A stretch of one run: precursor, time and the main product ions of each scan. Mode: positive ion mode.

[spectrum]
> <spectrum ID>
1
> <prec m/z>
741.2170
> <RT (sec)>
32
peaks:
mz[167.088]=1008
mz[166.086]=9999
mz[149.058]=249
mz[121.083]=240
mz[120.080]=2372

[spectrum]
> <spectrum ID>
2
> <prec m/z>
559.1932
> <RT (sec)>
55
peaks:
mz[206.100]=360
mz[205.097]=2817
mz[189.074]=1315
mz[188.070]=9999
mz[159.091]=336
mz[146.059]=1103
mz[144.080]=213

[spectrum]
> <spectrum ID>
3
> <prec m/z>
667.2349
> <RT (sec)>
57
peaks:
mz[622.028]=639
mz[317.123]=435
mz[314.085]=408
mz[206.100]=395
mz[205.096]=3676
mz[189.072]=1080
mz[188.070]=9999
mz[163.038]=1202
mz[146.059]=1044
mz[133.086]=417
mz[115.076]=335

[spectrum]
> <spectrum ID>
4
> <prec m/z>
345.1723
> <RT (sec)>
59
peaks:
mz[324.129]=520
mz[310.148]=503
mz[306.117]=600
mz[292.137]=543
mz[274.131]=1576
mz[269.159]=668
mz[267.111]=605
mz[264.146]=908
mz[249.096]=1531
mz[246.137]=611
mz[239.117]=771
mz[235.117]=577
mz[223.159]=468
mz[223.080]=834
mz[221.103]=2164
mz[207.124]=702
mz[201.108]=1228
mz[195.088]=1462
mz[194.090]=514
mz[176.079]=1039
mz[167.093]=497
mz[166.058]=520
mz[163.039]=531
mz[155.079]=503
mz[138.065]=577
mz[127.085]=1068
mz[111.073]=440
mz[110.071]=9999
mz[86.096]=508

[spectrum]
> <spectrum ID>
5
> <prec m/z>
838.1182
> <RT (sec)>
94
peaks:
mz[624.031]=229
mz[623.032]=1462
mz[622.030]=9999
mz[218.100]=483
mz[217.097]=2610
mz[144.080]=1474

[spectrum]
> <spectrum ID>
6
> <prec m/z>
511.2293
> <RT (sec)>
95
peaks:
mz[219.111]=248
mz[218.101]=929
mz[217.097]=5888
mz[191.117]=305
mz[145.084]=1378
mz[144.080]=9999
mz[120.080]=459

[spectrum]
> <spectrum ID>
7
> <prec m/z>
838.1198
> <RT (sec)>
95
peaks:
mz[623.033]=1629
mz[622.029]=9999
mz[218.102]=299
mz[217.097]=2381
mz[145.083]=222
mz[144.080]=1291

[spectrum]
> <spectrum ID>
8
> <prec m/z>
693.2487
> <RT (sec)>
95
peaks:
mz[622.029]=1433
mz[293.188]=548
mz[261.057]=966
mz[218.101]=1221
mz[217.097]=9999
mz[145.083]=803
mz[144.080]=8959

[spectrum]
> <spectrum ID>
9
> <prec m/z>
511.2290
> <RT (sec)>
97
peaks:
mz[293.183]=203
mz[266.160]=366
mz[222.111]=223
mz[219.113]=285
mz[218.099]=1005
mz[217.097]=7323
mz[151.074]=1340
mz[145.084]=1380
mz[144.080]=9999
mz[123.044]=260
mz[120.081]=211

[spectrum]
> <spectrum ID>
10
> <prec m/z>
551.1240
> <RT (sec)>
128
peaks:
mz[447.078]=256
mz[430.073]=265
mz[429.072]=1682
mz[412.064]=322
mz[411.058]=1404
mz[405.072]=400
mz[393.051]=642
mz[387.062]=376
mz[369.050]=239
mz[341.049]=267
mz[273.027]=512
mz[255.016]=370
mz[249.029]=347
mz[237.006]=202
mz[231.017]=309
mz[213.007]=272
mz[185.015]=203
mz[164.042]=936
mz[163.039]=9999
mz[145.028]=555
mz[135.043]=445

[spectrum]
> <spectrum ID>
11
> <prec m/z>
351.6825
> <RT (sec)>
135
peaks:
mz[177.054]=440
mz[163.039]=9999
mz[156.076]=936
mz[145.028]=1479
mz[136.075]=1302
mz[135.043]=1969
mz[117.032]=613
mz[110.071]=684

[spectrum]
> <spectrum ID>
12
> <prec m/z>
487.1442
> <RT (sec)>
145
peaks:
mz[485.163]=9999
mz[353.126]=621
mz[306.205]=362
mz[275.072]=288
mz[222.108]=414
mz[194.053]=618
mz[193.048]=6083
mz[173.092]=269
mz[163.042]=540
mz[129.100]=796
mz[110.069]=511
mz[84.044]=301

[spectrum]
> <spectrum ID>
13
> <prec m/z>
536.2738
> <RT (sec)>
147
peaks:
mz[529.311]=648
mz[511.298]=226
mz[472.289]=221
mz[385.712]=337
mz[372.235]=235
mz[371.237]=876
mz[359.155]=226
mz[357.702]=287
mz[357.200]=850
mz[355.223]=243
mz[354.213]=1196
mz[339.107]=682
mz[321.095]=688
mz[315.166]=211
mz[302.132]=235
mz[257.164]=257
mz[242.114]=387
mz[203.067]=1608
mz[197.128]=227
mz[195.066]=287
mz[185.090]=305
mz[178.057]=933
mz[177.054]=9999
mz[175.120]=635
mz[175.071]=1099
mz[169.135]=312
mz[157.061]=746
mz[155.079]=479
mz[145.027]=1047
mz[131.083]=235
mz[127.087]=589
mz[84.081]=237
mz[72.081]=291
mz[70.065]=220

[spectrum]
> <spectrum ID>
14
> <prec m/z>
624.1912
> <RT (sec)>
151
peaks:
mz[622.027]=9999
mz[558.016]=324
mz[540.004]=1018
mz[477.987]=342
mz[178.056]=226
mz[177.054]=2431
mz[145.027]=381
mz[124.038]=254

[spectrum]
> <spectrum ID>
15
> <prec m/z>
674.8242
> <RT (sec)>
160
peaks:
mz[674.823]=846
mz[666.319]=585
mz[616.332]=683
mz[579.233]=810
mz[551.242]=588
mz[534.227]=665
mz[529.304]=1191
mz[481.171]=817
mz[480.168]=2580
mz[463.142]=1716
mz[462.157]=1203
mz[445.133]=532
mz[416.174]=674
mz[391.156]=662
mz[371.236]=1693
mz[365.146]=713
mz[357.201]=760
mz[354.209]=1662
mz[348.119]=817
mz[332.156]=552
mz[317.106]=1689
mz[299.094]=603
mz[279.116]=882
mz[278.112]=3891
mz[261.084]=1256
mz[250.118]=1532
mz[233.090]=2192
mz[202.081]=1337
mz[197.127]=627
mz[175.117]=1354
mz[174.085]=561
mz[169.133]=552
mz[169.097]=585
mz[137.077]=721
mz[136.075]=9999
mz[129.100]=876

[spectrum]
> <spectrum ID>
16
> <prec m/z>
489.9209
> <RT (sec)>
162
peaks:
mz[488.321]=337
mz[488.273]=255
mz[482.263]=255
mz[327.146]=418
mz[326.140]=2265
mz[325.136]=9389
mz[308.126]=798
mz[307.126]=6049
mz[294.161]=240
mz[290.121]=240
mz[289.117]=687
mz[277.134]=255
mz[240.093]=215
mz[227.068]=230
mz[202.056]=219
mz[192.082]=918
mz[191.079]=9999
mz[181.095]=253
mz[181.060]=330
mz[178.057]=244
mz[177.052]=884
mz[175.085]=525
mz[167.078]=221
mz[156.076]=405
mz[147.114]=267
mz[136.075]=468
mz[129.100]=1493
mz[120.078]=704
mz[112.083]=219
mz[110.070]=280
mz[102.054]=293
mz[99.044]=458
mz[86.060]=217
mz[84.081]=376
mz[84.044]=301
mz[72.081]=240

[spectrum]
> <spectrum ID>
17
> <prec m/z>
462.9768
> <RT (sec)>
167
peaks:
mz[321.096]=573
mz[260.194]=204
mz[191.115]=218
mz[178.056]=1089
mz[177.053]=9999
mz[149.059]=305
mz[147.112]=503
mz[146.029]=267
mz[145.026]=2754
mz[137.059]=204
mz[136.074]=1052
mz[129.100]=1006
mz[124.038]=2124
mz[120.080]=255
mz[117.032]=344
mz[110.069]=452
mz[102.054]=273
mz[86.096]=399
mz[84.080]=379

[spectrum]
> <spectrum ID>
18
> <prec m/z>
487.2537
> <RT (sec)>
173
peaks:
mz[434.199]=626
mz[406.204]=467
mz[389.178]=375
mz[363.162]=701
mz[340.194]=588
mz[335.167]=450
mz[292.125]=806
mz[272.156]=502
mz[271.136]=926
mz[269.157]=1192
mz[261.120]=298
mz[243.143]=687
mz[235.105]=731
mz[226.114]=354
mz[207.110]=595
mz[207.062]=489
mz[201.121]=2181
mz[200.100]=2251
mz[175.036]=292
mz[174.129]=1038
mz[173.126]=9999
mz[157.077]=396
mz[156.075]=5717
mz[155.079]=417
mz[147.040]=334
mz[143.079]=929
mz[137.077]=285
mz[136.074]=3169
mz[129.100]=889
mz[129.063]=324
mz[128.105]=1198
mz[115.085]=395
mz[110.070]=2018
mz[101.070]=711
mz[86.095]=320
mz[72.081]=380

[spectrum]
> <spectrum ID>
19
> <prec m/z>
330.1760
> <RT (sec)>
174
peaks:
mz[279.141]=207
mz[269.157]=710
mz[251.147]=271
mz[233.088]=493
mz[228.128]=227
mz[210.084]=301
mz[200.136]=1965
mz[188.067]=310
mz[183.111]=731
mz[166.081]=214
mz[166.060]=239
mz[157.076]=478
mz[156.074]=6410
mz[155.116]=909
mz[147.042]=666
mz[146.060]=228
mz[141.101]=713
mz[138.086]=269
mz[137.077]=906
mz[136.073]=9999
mz[129.100]=244
mz[120.050]=282
mz[119.047]=2619
mz[118.063]=298
mz[113.106]=201
mz[111.073]=333
mz[110.070]=4502
mz[107.047]=271
mz[91.053]=1682
mz[86.095]=1025

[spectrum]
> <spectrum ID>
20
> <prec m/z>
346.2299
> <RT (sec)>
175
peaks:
mz[245.182]=329
mz[215.135]=230
mz[188.145]=1256
mz[187.141]=9999
mz[173.122]=255
mz[169.131]=299
mz[156.074]=238
mz[143.116]=925
mz[142.121]=3012
mz[136.074]=341
mz[130.083]=207
mz[129.100]=1012
mz[126.125]=384
mz[124.113]=318
mz[123.042]=261
mz[120.078]=369
mz[101.069]=1059
mz[86.096]=2480
mz[84.081]=432
mz[74.061]=359

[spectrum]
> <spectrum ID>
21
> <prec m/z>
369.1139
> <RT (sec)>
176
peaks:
mz[178.055]=898
mz[177.052]=9999
mz[149.057]=863
mz[146.029]=489
mz[145.026]=5756
mz[120.078]=364
mz[117.031]=1010

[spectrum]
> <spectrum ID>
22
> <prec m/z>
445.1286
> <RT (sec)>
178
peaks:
mz[201.120]=208
mz[178.055]=1161
mz[177.052]=9999
mz[149.057]=368
mz[146.028]=273
mz[145.026]=2890
mz[141.016]=228
mz[117.032]=342

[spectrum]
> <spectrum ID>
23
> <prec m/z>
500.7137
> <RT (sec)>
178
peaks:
mz[464.200]=348
mz[463.700]=1063
mz[463.198]=1775
mz[462.192]=312
mz[436.193]=482
mz[376.669]=627
mz[376.168]=1063
mz[367.265]=298
mz[349.154]=846
mz[325.153]=287
mz[310.207]=304
mz[294.185]=1065
mz[294.143]=584
mz[293.182]=5361
mz[278.082]=604
mz[266.159]=377
mz[254.082]=394
mz[223.111]=1485
mz[222.109]=9999
mz[221.024]=610
mz[203.012]=404
mz[195.007]=681
mz[180.016]=390
mz[179.013]=3862
mz[165.052]=966
mz[137.057]=289
mz[136.073]=793
mz[130.047]=2213
mz[129.136]=512
mz[129.100]=297
mz[129.063]=287
mz[124.046]=481
mz[123.042]=5512
mz[112.110]=287
mz[112.038]=293
mz[84.043]=536

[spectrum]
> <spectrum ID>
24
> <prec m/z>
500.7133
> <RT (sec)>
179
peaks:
mz[464.199]=338
mz[463.698]=876
mz[463.198]=1483
mz[436.192]=375
mz[376.669]=515
mz[376.167]=832
mz[367.265]=450
mz[349.154]=934
mz[325.155]=409
mz[310.208]=329
mz[294.184]=1050
mz[294.145]=596
mz[293.181]=5288
mz[282.177]=916
mz[278.080]=967
mz[254.081]=648
mz[223.112]=1572
mz[222.109]=9999
mz[221.126]=308
mz[221.024]=512
mz[195.008]=670
mz[180.016]=390
mz[179.013]=3305
mz[169.094]=1507
mz[165.052]=1277
mz[155.115]=311
mz[141.099]=657
mz[137.057]=389
mz[136.073]=626
mz[130.047]=2158
mz[129.136]=625
mz[129.100]=328
mz[124.045]=457
mz[123.042]=6611
mz[112.037]=395
mz[84.043]=718

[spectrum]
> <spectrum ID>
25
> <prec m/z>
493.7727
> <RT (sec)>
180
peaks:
mz[450.204]=594
mz[426.150]=555
mz[341.097]=1387
mz[327.080]=1571
mz[326.075]=521
mz[325.099]=1203
mz[323.086]=961
mz[311.083]=553
mz[310.080]=3000
mz[309.070]=667
mz[295.053]=499
mz[294.184]=1019
mz[294.079]=679
mz[293.181]=6450
mz[293.076]=3440
mz[281.074]=554
mz[265.081]=1297
mz[263.068]=511
mz[247.072]=1199
mz[240.127]=513
mz[223.113]=1066
mz[222.110]=9999
mz[201.120]=744
mz[173.126]=629
mz[165.088]=714
mz[165.052]=806
mz[161.094]=481
mz[137.057]=963
mz[136.072]=690
mz[130.047]=685
mz[129.137]=656
mz[129.100]=1555
mz[123.042]=3215
mz[120.079]=633
mz[110.069]=499
mz[86.096]=837

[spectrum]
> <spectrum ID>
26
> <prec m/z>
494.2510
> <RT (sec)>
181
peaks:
mz[427.153]=1198
mz[426.148]=3305
mz[368.178]=1608
mz[367.267]=940
mz[341.098]=1442
mz[327.080]=1545
mz[325.100]=1947
mz[323.086]=2279
mz[310.078]=2258
mz[295.051]=814
mz[294.182]=1272
mz[293.181]=7343
mz[293.076]=2668
mz[265.084]=1161
mz[247.072]=950
mz[223.113]=1892
mz[222.109]=9999
mz[219.063]=984
mz[207.062]=1933
mz[201.120]=1076
mz[193.046]=830
mz[187.103]=1000
mz[173.125]=1067
mz[165.088]=1855
mz[165.052]=1225
mz[162.065]=1329
mz[161.093]=1377
mz[147.044]=890
mz[137.057]=3376
mz[136.073]=1389
mz[129.136]=1431
mz[129.100]=2590
mz[123.041]=8324
mz[120.078]=1941
mz[110.068]=1520
mz[86.094]=844

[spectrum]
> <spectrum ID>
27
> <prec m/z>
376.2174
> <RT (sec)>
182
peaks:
mz[295.052]=313
mz[279.063]=290
mz[269.077]=393
mz[251.067]=597
mz[234.164]=280
mz[234.059]=257
mz[233.162]=2201
mz[223.072]=317
mz[215.137]=1623
mz[197.126]=1683
mz[189.085]=251
mz[188.065]=1023
mz[181.061]=261
mz[159.088]=360
mz[147.039]=366
mz[146.059]=340
mz[143.118]=482
mz[136.073]=284
mz[132.097]=729
mz[129.100]=888
mz[123.042]=380
mz[121.082]=1286
mz[120.079]=9999
mz[119.047]=267
mz[116.067]=2871
mz[112.109]=300
mz[110.067]=736
mz[105.065]=287
mz[103.054]=300
mz[102.054]=597
mz[86.095]=3174
mz[84.079]=660
mz[84.042]=571
mz[72.079]=337

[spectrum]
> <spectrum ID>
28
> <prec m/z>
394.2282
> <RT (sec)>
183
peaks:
mz[295.160]=583
mz[235.139]=1096
mz[233.127]=312
mz[169.130]=746
mz[137.077]=1098
mz[136.073]=9999
mz[129.099]=732
mz[120.079]=675
mz[119.047]=487
mz[110.069]=793
mz[86.096]=273
mz[84.080]=395
mz[72.079]=355

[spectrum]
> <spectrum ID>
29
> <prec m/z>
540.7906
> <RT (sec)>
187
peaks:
mz[443.243]=1110
mz[330.136]=821
mz[313.119]=697
mz[285.113]=912
mz[284.190]=1171
mz[276.170]=1117
mz[260.156]=985
mz[250.160]=1014
mz[242.180]=697
mz[226.150]=967
mz[216.092]=861
mz[201.121]=708
mz[200.134]=905
mz[197.123]=1018
mz[186.122]=828
mz[185.125]=1463
mz[171.144]=1266
mz[169.129]=2807
mz[169.093]=1258
mz[159.109]=1022
mz[159.073]=1529
mz[157.132]=752
mz[148.074]=715
mz[147.073]=1186
mz[137.076]=1186
mz[136.072]=4606
mz[130.103]=1197
mz[130.047]=1182
mz[129.099]=9999
mz[127.048]=1197
mz[120.078]=1891
mz[110.069]=1653
mz[86.095]=2800
mz[84.079]=3039
mz[84.043]=774
mz[72.081]=843

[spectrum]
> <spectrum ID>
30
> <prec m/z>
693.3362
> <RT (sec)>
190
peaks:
mz[693.337]=9999
mz[691.322]=905
mz[690.323]=71
mz[677.320]=65
mz[676.311]=95
mz[660.377]=82
mz[532.313]=66
mz[531.306]=265
mz[529.307]=63
mz[493.790]=97
mz[474.226]=90
mz[473.224]=173
mz[472.235]=195
mz[457.208]=66
mz[456.210]=195
mz[455.211]=624
mz[384.139]=87
mz[354.207]=64
mz[294.182]=195
mz[293.180]=1243
mz[291.168]=65
mz[228.127]=140
mz[223.112]=369
mz[222.108]=2330
mz[221.125]=141
mz[220.093]=114
mz[177.051]=309
mz[175.113]=66
mz[157.060]=76
mz[147.073]=72
mz[136.073]=128
mz[129.101]=261
mz[123.043]=103
mz[112.111]=105
mz[110.068]=70
mz[86.095]=135

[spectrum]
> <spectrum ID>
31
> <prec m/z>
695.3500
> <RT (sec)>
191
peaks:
mz[695.350]=9999
mz[693.334]=83
mz[678.328]=71
mz[677.340]=51
mz[532.309]=96
mz[531.307]=283
mz[514.296]=61
mz[513.296]=176
mz[474.250]=120
mz[458.226]=63
mz[457.223]=245
mz[294.182]=209
mz[293.180]=1143
mz[223.110]=266
mz[222.107]=1990
mz[221.124]=91

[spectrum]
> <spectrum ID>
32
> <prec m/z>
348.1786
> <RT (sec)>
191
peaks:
mz[294.182]=478
mz[293.179]=2863
mz[223.110]=995
mz[222.107]=7626
mz[165.051]=1047
mz[137.056]=532
mz[129.135]=505
mz[124.044]=716
mz[123.041]=9999
mz[112.109]=480

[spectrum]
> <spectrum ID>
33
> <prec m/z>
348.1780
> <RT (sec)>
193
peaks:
mz[294.182]=384
mz[293.179]=2477
mz[223.110]=934
mz[222.107]=7275
mz[165.050]=1103
mz[137.056]=466
mz[129.135]=494
mz[124.044]=794
mz[123.041]=9999
mz[112.109]=566

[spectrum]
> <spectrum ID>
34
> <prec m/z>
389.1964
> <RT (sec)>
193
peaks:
mz[341.207]=619
mz[287.164]=2370
mz[269.155]=1804
mz[258.152]=936
mz[251.145]=607
mz[222.107]=749
mz[216.130]=809
mz[200.133]=1340
mz[193.092]=1126
mz[191.136]=670
mz[186.118]=797
mz[183.108]=908
mz[181.130]=995
mz[181.091]=642
mz[171.106]=856
mz[169.131]=1047
mz[166.083]=1811
mz[157.075]=705
mz[156.073]=9272
mz[155.112]=1011
mz[150.096]=805
mz[149.092]=9999
mz[147.073]=920
mz[143.114]=785
mz[141.098]=1332
mz[137.076]=825
mz[136.072]=7670
mz[130.103]=587
mz[129.098]=7841
mz[121.080]=821
mz[120.077]=6762
mz[119.046]=1455
mz[110.068]=4921
mz[104.048]=726
mz[86.096]=1284
mz[84.079]=3486

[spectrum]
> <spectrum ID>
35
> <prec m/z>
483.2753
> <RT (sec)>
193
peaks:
mz[456.307]=898
mz[422.264]=932
mz[394.273]=760
mz[375.240]=573
mz[353.212]=880
mz[329.218]=1382
mz[328.215]=6655
mz[325.215]=663
mz[296.115]=975
mz[278.107]=445
mz[254.143]=913
mz[231.164]=895
mz[227.153]=862
mz[226.149]=5541
mz[217.076]=451
mz[199.067]=781
mz[198.127]=737
mz[197.123]=5087
mz[189.082]=2138
mz[185.087]=490
mz[173.124]=1535
mz[171.072]=1730
mz[170.133]=1094
mz[169.129]=9999
mz[157.093]=537
mz[155.077]=517
mz[147.107]=420
mz[144.062]=780
mz[136.071]=973
mz[132.098]=441
mz[129.098]=3872
mz[126.051]=2043
mz[120.077]=527
mz[102.052]=865
mz[84.078]=535
mz[70.064]=719

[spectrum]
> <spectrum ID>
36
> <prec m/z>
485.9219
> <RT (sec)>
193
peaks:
mz[456.307]=846
mz[422.266]=681
mz[394.271]=599
mz[375.244]=475
mz[353.211]=981
mz[329.218]=1095
mz[328.215]=6000
mz[325.215]=778
mz[296.116]=886
mz[280.195]=390
mz[278.106]=498
mz[254.143]=831
mz[231.164]=796
mz[227.152]=797
mz[226.149]=4782
mz[217.075]=418
mz[199.067]=853
mz[198.126]=487
mz[197.123]=4948
mz[189.082]=2136
mz[185.088]=447
mz[173.124]=1406
mz[171.072]=1606
mz[170.132]=919
mz[169.129]=9999
mz[157.092]=525
mz[155.078]=367
mz[144.061]=1030
mz[136.071]=666
mz[130.101]=410
mz[129.098]=4445
mz[126.051]=1955
mz[102.052]=762
mz[84.079]=391
mz[84.043]=371
mz[70.064]=1173

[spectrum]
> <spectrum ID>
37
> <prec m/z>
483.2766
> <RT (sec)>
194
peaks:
mz[456.308]=809
mz[422.266]=661
mz[394.274]=599
mz[375.243]=489
mz[353.210]=771
mz[329.219]=1037
mz[328.216]=5624
mz[325.216]=726
mz[296.116]=792
mz[278.108]=370
mz[254.144]=864
mz[231.165]=923
mz[227.153]=633
mz[226.149]=4870
mz[217.077]=403
mz[199.066]=670
mz[198.127]=589
mz[197.124]=4580
mz[189.082]=2152
mz[185.088]=513
mz[173.124]=961
mz[171.072]=1428
mz[170.132]=1150
mz[169.129]=9999
mz[157.093]=624
mz[144.062]=1083
mz[136.072]=668
mz[132.099]=341
mz[130.101]=360
mz[129.099]=4314
mz[126.051]=1957
mz[102.052]=829
mz[86.095]=395
mz[84.079]=438
mz[84.042]=390
mz[70.064]=1529

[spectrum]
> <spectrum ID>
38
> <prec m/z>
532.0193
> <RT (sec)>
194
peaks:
mz[528.269]=929
mz[527.269]=994
mz[487.325]=1069
mz[451.271]=892
mz[450.272]=2314
mz[433.244]=1085
mz[331.153]=1323
mz[330.124]=818
mz[328.143]=1522
mz[322.179]=884
mz[313.145]=884
mz[310.134]=1058
mz[305.156]=769
mz[303.207]=984
mz[293.105]=909
mz[268.168]=763
mz[265.111]=991
mz[259.086]=906
mz[237.118]=2439
mz[231.091]=1222
mz[227.096]=2027
mz[226.150]=1019
mz[216.130]=2223
mz[213.082]=800
mz[199.103]=1662
mz[197.123]=1700
mz[171.109]=773
mz[169.129]=4855
mz[137.075]=1077
mz[136.072]=9999
mz[129.099]=9169
mz[120.076]=843
mz[102.053]=1894
mz[86.094]=1159
mz[84.079]=6699
mz[70.064]=2064

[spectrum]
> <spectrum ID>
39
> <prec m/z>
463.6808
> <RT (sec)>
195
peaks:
mz[426.165]=1102
mz[304.047]=868
mz[303.043]=3982
mz[265.026]=863
mz[260.188]=1736
mz[259.099]=2235
mz[253.115]=909
mz[235.013]=3164
mz[232.111]=1326
mz[231.107]=4089
mz[231.036]=2203
mz[186.085]=831
mz[185.159]=831
mz[179.045]=2771
mz[177.052]=1761
mz[177.030]=1554
mz[169.132]=857
mz[166.083]=1055
mz[163.072]=2707
mz[162.019]=1590
mz[155.114]=847
mz[147.108]=3540
mz[145.025]=831
mz[143.114]=1039
mz[140.014]=1632
mz[139.108]=2104
mz[136.073]=4677
mz[131.045]=9999
mz[130.081]=3139
mz[130.047]=4824
mz[129.099]=7455
mz[120.078]=5966
mz[110.068]=1227
mz[86.095]=2771
mz[84.079]=1819
mz[84.041]=1902

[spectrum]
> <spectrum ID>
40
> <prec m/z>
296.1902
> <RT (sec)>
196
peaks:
mz[270.176]=421
mz[224.167]=245
mz[200.135]=480
mz[197.161]=234
mz[183.108]=273
mz[130.101]=502
mz[129.099]=6752
mz[121.080]=762
mz[120.078]=9999
mz[104.054]=214
mz[103.052]=1927
mz[86.094]=499
mz[84.079]=1063

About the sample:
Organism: Solanum tuberosum
Acquired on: maXis
Preparation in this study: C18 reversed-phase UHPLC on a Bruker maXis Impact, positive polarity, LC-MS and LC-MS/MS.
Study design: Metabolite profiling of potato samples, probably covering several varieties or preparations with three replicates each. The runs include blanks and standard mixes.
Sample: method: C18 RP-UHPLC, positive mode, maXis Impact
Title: Food potato 2018
Repository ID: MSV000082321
